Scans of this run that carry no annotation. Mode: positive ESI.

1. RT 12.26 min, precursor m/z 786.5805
187.077 16
235.097 15
243.064 14
279.086 35
505.274 17
565.304 17
617.399 15
673.463 14
674.458 23
677.422 33
678.426 19
729.526 27
784.574 23
786.585 100

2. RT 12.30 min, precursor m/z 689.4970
207.102 12
241.072 8
465.255 8
467.262 22
545.873 9
577.371 16
578.368 20
579.384 20
581.388 7
685.435 8
685.881 9
687.456 6
687.516 8
689.496 100

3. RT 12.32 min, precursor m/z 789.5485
207.101 6
233.083 6
235.098 6
251.093 7
279.087 28
297.098 9
617.402 9
677.418 7
678.433 7
729.525 16
730.528 10
786.587 7
787.587 7
789.548 100

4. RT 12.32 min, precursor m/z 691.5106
260.232 3
447.242 2
467.256 11
468.255 2
577.374 3
578.380 3
579.382 18
580.388 3
581.391 2
687.510 3
687.572 5
688.524 3
689.501 20
691.510 100

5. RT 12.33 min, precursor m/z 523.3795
150.051 6
523.378 100

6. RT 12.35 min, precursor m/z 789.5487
207.103 7
217.087 3
235.098 4
261.074 4
279.088 26
297.097 10
617.402 11
618.404 6
677.420 6
729.527 10
730.526 7
786.583 9
787.592 7
789.548 100

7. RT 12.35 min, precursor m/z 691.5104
235.096 6
403.246 4
465.238 10
467.263 6
523.321 5
577.364 6
579.387 22
580.384 12
580.430 6
581.392 3
635.440 6
688.551 10
689.497 47
691.509 100

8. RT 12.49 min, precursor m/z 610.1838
147.067 37
149.048 29
221.086 37
225.043 22
239.096 31
267.002 30
285.010 40
299.061 65
355.071 100
356.072 32
357.072 31
400.984 24
419.001 24
610.188 95

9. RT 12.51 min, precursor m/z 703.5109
367.137 5
461.248 4
462.258 5
479.257 13
480.259 5
482.275 5
517.305 4
591.387 33
592.389 15
592.461 5
594.390 4
647.447 3
701.584 3
703.511 100

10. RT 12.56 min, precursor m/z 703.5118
278.245 1
367.141 1
423.200 1
461.256 2
479.265 8
480.268 4
481.264 1
517.316 1
591.390 20
592.393 10
593.393 3
647.450 1
701.534 1
703.516 100

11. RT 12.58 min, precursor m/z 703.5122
367.137 3
405.187 1
461.253 3
462.251 1
479.262 12
480.267 3
517.309 1
591.390 38
592.392 10
593.393 3
594.403 1
647.454 1
701.534 1
703.514 100

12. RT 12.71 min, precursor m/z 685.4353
683.859 2
685.434 100

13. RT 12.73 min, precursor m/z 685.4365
496.267 1
685.437 100

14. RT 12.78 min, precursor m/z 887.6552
225.146 6
227.159 12
663.405 5
775.546 20
776.534 6
883.664 5
885.665 7
887.663 100

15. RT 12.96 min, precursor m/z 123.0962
103.956 18
106.065 100
107.073 66
108.071 17
121.088 19
123.099 87

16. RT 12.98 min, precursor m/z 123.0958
106.066 59
107.072 100
108.081 22
121.089 16
123.099 18

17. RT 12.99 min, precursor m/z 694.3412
217.804 7
576.349 5
637.278 9
638.298 5
639.288 7
653.318 100
653.399 5
654.321 61
654.978 4
655.318 31
656.325 11
657.328 6
691.451 5
692.428 4

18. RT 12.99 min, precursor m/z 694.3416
184.084 5
331.156 6
447.155 4
637.293 7
639.296 7
653.320 100
654.327 57
655.321 31
656.322 14

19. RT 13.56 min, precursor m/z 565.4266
282.289 11
310.313 6
311.316 4
327.344 3
562.417 7
562.457 4
565.429 100

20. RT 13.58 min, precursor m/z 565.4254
282.281 4
310.311 13
312.329 4
562.401 7
563.310 4
565.427 100

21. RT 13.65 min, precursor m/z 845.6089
207.103 7
235.092 9
279.087 20
297.097 10
449.228 8
621.356 8
673.464 13
733.484 16
734.491 7
785.589 14
786.610 9
842.650 15
843.647 11
845.613 100

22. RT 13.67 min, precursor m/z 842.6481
207.109 33
235.095 53
279.087 79
297.099 93
305.177 24
363.923 27
561.346 26
673.463 100
733.490 41
734.486 33
785.597 41
839.651 51
840.656 49
842.646 79

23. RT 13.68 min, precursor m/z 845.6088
207.103 12
251.094 6
279.086 32
280.092 6
297.098 12
561.340 6
673.465 7
733.480 11
785.588 23
786.593 11
842.637 16
843.648 16
843.733 8
845.607 100

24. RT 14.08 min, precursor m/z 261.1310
132.096 8
219.178 9
245.114 6
248.130 5
259.113 15
259.183 9
261.132 100

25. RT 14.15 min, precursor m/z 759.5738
170.158 4
184.078 4
406.201 3
423.194 5
535.325 9
647.451 21
648.456 14
649.451 7
693.481 5
755.452 4
757.456 3
759.574 100

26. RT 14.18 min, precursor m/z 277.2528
127.919 9
136.090 7
137.092 12
149.099 13
151.961 6
177.128 7
247.128 6
254.065 8
275.103 6
275.233 9
277.254 100

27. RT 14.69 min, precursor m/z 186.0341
59.993 7
96.902 8
101.015 23
102.998 26
121.010 16
137.151 8
139.018 12
143.960 12
145.009 55
162.854 9
163.019 100
163.941 11
181.031 15
182.032 8

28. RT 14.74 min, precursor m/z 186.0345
98.972 7
101.019 12
102.997 20
121.008 20
126.971 8
137.969 8
139.022 9
145.006 68
145.955 7
146.015 7
147.024 8
163.018 100
164.023 10
181.027 20

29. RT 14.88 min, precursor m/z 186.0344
92.918 8
101.017 10
102.021 7
102.997 13
116.977 6
121.007 20
139.021 6
145.008 98
145.931 7
146.014 11
147.009 10
163.017 100
164.022 22
181.029 24

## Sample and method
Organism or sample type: Tunicata
Acquired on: Bruker Maxis qTOF
Study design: Extracts of South African tunicates were profiled by LC-MS/MS for molecular networking. The runs are individual collected specimens with no designed comparison.
Preparation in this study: Tunicate extracts analysed on a Bruker Maxis qTOF mass spectrometer.
Sample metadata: material: tunicate extract; method: Bruker Maxis qTOF; setting: South Africa marine collection
Project: South African Tunicate Collection
